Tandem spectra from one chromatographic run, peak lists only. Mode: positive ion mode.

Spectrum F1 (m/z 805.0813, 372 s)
357.278,35
358.282,9
415.282,100
416.285,19
417.288,2
433.292,21
434.297,4
787.523,3

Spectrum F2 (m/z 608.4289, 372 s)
357.278,100
358.281,27
359.287,4
415.280,5
431.247,12
432.250,3
449.258,25
450.260,6
467.266,5

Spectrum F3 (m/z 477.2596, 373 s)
357.280,2
395.226,12
396.227,2
413.236,26
414.239,5
415.276,3
431.246,71
432.251,20
433.252,3
449.257,100
450.261,29
451.263,5
467.269,13
468.267,4

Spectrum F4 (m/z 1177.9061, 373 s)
357.279,100
358.282,32
359.286,3
375.289,35
376.291,8
393.300,8
394.304,2
749.574,3
750.575,2
785.592,19
786.597,10
787.603,3

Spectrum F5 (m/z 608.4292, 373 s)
339.270,2
357.278,100
358.282,25
415.283,8
416.292,2
431.247,11
432.250,2
433.301,4
449.256,34
450.264,6
467.269,5

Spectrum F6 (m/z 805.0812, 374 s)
357.278,18
358.281,5
415.282,100
416.286,18
417.286,3
433.294,21
434.294,4

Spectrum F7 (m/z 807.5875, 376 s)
357.282,7
358.285,4
415.281,100
416.285,28
417.290,4
433.291,21
434.294,5
449.257,3

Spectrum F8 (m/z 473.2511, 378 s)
395.223,21
396.225,6
413.236,26
431.246,66
431.742,4
432.248,6
449.257,100
450.262,8
467.261,21
468.279,5

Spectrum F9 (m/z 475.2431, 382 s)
293.830,6
350.058,7
411.220,8
429.229,31
430.232,16
431.245,10
446.394,6
447.237,100
448.247,55
449.254,9
473.326,25

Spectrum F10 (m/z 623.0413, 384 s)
289.941,4
291.939,4
331.951,9
351.957,7
393.969,19
413.978,12
415.971,11
455.985,15
457.984,6
475.995,13
477.989,39
478.989,6
540.007,100
541.007,13
558.017,35

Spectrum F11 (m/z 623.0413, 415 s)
331.951,9
333.950,5
351.959,7
393.971,23
413.976,10
415.971,11
455.988,16
457.986,5
475.995,15
477.987,30
478.984,6
540.005,100
541.010,11
558.017,27

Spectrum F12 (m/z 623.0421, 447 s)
269.935,4
289.943,5
331.953,5
351.959,6
354.946,4
393.969,11
395.967,3
413.972,7
415.973,9
416.962,4
455.988,13
457.973,4
475.993,14
477.989,27
478.988,4
540.006,78
541.008,11
558.018,23
623.033,100

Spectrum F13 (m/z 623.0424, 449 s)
289.946,7
331.951,10
351.957,8
393.970,15
413.976,10
415.971,11
455.987,20
457.985,8
475.991,26
477.990,40
478.987,6
540.008,100
541.009,14
558.018,41

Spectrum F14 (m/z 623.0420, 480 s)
125.991,5
291.936,4
331.954,11
351.958,6
353.957,5
373.959,7
393.974,20
413.978,9
415.970,9
455.988,18
475.995,19
477.990,32
540.006,100
541.007,10
558.019,31

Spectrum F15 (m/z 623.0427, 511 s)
291.937,5
331.953,6
351.963,6
371.968,5
393.970,15
413.976,14
415.973,14
455.987,17
457.985,5
475.995,21
477.989,41
478.986,6
540.006,100
541.008,16
558.015,24

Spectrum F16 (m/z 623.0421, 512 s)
125.990,5
289.941,4
311.945,4
331.952,7
351.961,5
393.971,13
413.980,6
415.977,11
455.989,12
457.984,4
475.994,15
477.988,27
540.006,79
541.007,9
558.017,26
623.033,100

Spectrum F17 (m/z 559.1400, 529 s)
162.909,88
200.952,100
284.811,98

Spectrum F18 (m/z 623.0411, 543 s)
289.940,6
331.955,8
351.961,7
393.969,18
413.978,10
415.972,11
455.985,13
475.993,24
477.989,36
495.997,4
540.006,88
541.009,9
558.017,34
623.033,100

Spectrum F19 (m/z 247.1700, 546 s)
61.013,5
66.033,9
83.061,12
107.057,8
124.087,100
125.088,7
148.086,12
165.114,5

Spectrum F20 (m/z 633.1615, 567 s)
357.071,100

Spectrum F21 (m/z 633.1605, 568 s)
73.048,67
193.093,78
224.067,68
225.062,97
237.111,66
251.097,60
300.062,98
356.068,96
357.070,100
359.018,59
361.024,70

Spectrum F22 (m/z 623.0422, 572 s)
289.941,7
331.954,7
351.956,5
353.953,4
393.970,13
413.978,10
415.976,11
455.989,15
457.980,4
475.993,17
477.989,34
540.005,100
541.008,13
558.018,31

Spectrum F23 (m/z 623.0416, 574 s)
289.943,6
331.949,5
351.960,4
353.951,5
393.970,14
395.962,4
413.973,5
415.973,8
455.987,13
457.985,4
475.996,17
477.989,31
478.988,4
540.006,80
541.005,9
558.016,27
623.033,100

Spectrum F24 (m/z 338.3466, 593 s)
67.054,21
69.070,77
70.072,9
71.085,26
72.081,11
79.054,35
81.070,58
83.086,100
84.087,10
86.060,30
86.096,11
93.070,57
95.086,69
97.065,50
97.101,63
98.104,9
100.076,44
107.085,63
109.100,38
111.080,47
111.116,30
114.091,47
121.101,58
122.104,11
123.117,17
125.096,27
128.106,25
135.116,52
139.111,11
142.123,15
149.132,40
150.135,9
153.126,12
163.148,14
296.328,10
321.312,11

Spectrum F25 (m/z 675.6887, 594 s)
81.072,3
95.085,4
97.102,9
109.100,3
114.091,4
121.102,4
123.120,4
125.132,6
128.103,4
135.115,3
141.164,4
149.130,6
153.126,6
163.145,8
181.158,5
184.170,5
212.204,3
242.839,3
254.247,4
265.106,4
268.264,3
282.279,3
296.301,4
303.307,16
321.315,32
322.317,8
338.340,100
339.345,25
340.354,3
344.778,3

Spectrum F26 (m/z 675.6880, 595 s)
80.948,3
81.071,3
95.086,6
97.101,5
100.078,3
109.101,6
111.116,2
114.093,6
123.114,3
125.130,4
135.119,3
139.110,3
142.121,5
149.132,4
167.142,3
170.155,2
198.181,2
212.205,4
213.206,2
240.233,6
282.278,4
303.305,9
304.310,4
321.314,26
322.323,6
338.340,100
339.345,22
340.347,3

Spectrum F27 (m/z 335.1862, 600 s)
55.054,12
57.070,10
67.054,26
69.070,47
71.086,26
79.054,29
81.070,41
83.050,18
83.086,100
86.059,13
91.054,11
93.070,42
95.085,72
97.066,32
97.102,63
100.077,17
100.112,14
107.085,65
109.099,13
111.080,42
111.117,23
114.091,29
114.130,10
121.100,51
125.095,15
128.106,16
135.116,75
139.111,29
142.121,13
149.132,25
153.125,12
156.136,11
163.146,15
177.162,17
261.259,11
296.334,13

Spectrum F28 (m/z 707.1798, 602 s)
285.001,94
299.075,52
355.070,100
356.070,61
357.066,73
359.026,67
373.094,80
404.747,54
446.995,51
447.116,78

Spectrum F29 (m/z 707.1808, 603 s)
223.001,22
223.063,47
224.065,29
225.061,33
285.011,42
297.079,33
299.059,35
319.183,20
341.017,29
355.067,63
356.066,43
357.068,100
358.064,34
361.023,22
373.103,22
486.244,21

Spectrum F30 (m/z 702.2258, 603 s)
73.048,7
149.044,19
216.921,6
221.079,9
223.064,39
224.065,7
281.048,17
285.010,15
287.008,9
293.087,6
297.081,6
299.059,45
303.124,7
341.016,11
342.027,8
343.010,12
355.067,100
356.069,49
357.066,19
359.028,54
360.024,16
361.025,8
371.099,35
372.103,8
373.093,13
374.081,12
429.090,38
430.088,17
431.084,11
445.121,10

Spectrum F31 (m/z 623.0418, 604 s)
289.944,5
331.954,7
351.957,6
353.950,4
393.969,19
395.967,4
413.978,11
415.971,13
455.984,11
457.982,7
475.992,15
476.992,4
477.989,39
478.992,6
540.006,100
541.009,9
558.015,29

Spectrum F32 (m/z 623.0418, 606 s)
331.954,9
351.959,7
353.956,4
393.973,11
413.973,9
415.969,11
455.988,17
475.994,20
477.991,38
478.991,5
540.006,100
541.007,12
558.015,26

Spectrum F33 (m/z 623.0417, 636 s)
248.979,4
331.956,6
353.954,4
393.969,14
413.976,10
415.971,10
455.987,15
457.975,5
475.992,12
477.987,29
478.985,6
540.006,100
541.005,10
558.016,27
559.020,4

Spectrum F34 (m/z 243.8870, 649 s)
74.939,5
107.059,9
114.956,6
115.964,8
116.967,5
124.086,100
126.967,4
133.977,7
143.970,9
148.087,20
192.872,10
210.889,6
212.880,11
220.862,6
228.894,9
230.893,4
238.881,4

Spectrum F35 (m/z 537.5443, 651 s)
184.888,8
237.108,8
249.106,6
273.788,14
280.868,13
281.294,17
282.277,100
283.286,12
299.302,9
309.814,7
318.792,15
335.144,7
336.805,8
354.807,7
363.787,15
379.787,8
381.804,37
397.788,8
408.783,33
415.799,8
426.795,28
427.794,9
453.788,14
471.790,16
489.807,7
535.326,8

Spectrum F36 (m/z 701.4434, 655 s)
80.948,100
299.820,63
329.168,66
699.457,82
699.627,66

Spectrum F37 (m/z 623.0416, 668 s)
125.991,4
216.919,5
292.922,4
331.953,6
351.958,8
353.952,6
391.974,5
393.972,16
395.961,5
413.982,12
415.969,5
455.985,16
475.996,13
477.990,36
478.985,7
540.006,92
541.006,9
558.016,24
559.017,4
623.032,100

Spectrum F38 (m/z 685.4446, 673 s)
80.947,8
107.968,10
216.923,6
233.042,6
237.111,6
330.841,8
363.134,6
380.185,5
685.438,100

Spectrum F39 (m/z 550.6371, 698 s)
80.948,14
90.977,12
123.039,6
209.079,7
226.953,5
477.204,6
550.629,100

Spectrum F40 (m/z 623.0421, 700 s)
82.943,4
125.991,6
186.968,5
191.957,5
193.082,4
204.973,4
206.895,4
208.965,4
212.909,4
223.097,5
226.950,5
269.931,7
274.926,5
287.945,5
289.948,8
292.922,7
331.953,11
351.959,7
353.953,10
373.967,5
393.970,40
411.983,6
413.974,11
414.958,6
415.973,13
455.987,21
475.998,24
477.005,7
477.989,36
478.977,5
496.001,5
540.005,100
541.010,17
542.010,5
558.015,58
559.008,7

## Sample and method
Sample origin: Homo sapiens
Mass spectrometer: maXis
Preparation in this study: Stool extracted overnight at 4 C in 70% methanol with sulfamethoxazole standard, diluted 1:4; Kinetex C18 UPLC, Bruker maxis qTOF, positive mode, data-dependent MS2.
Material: feces
Clinical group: Crohn's disease
Dataset: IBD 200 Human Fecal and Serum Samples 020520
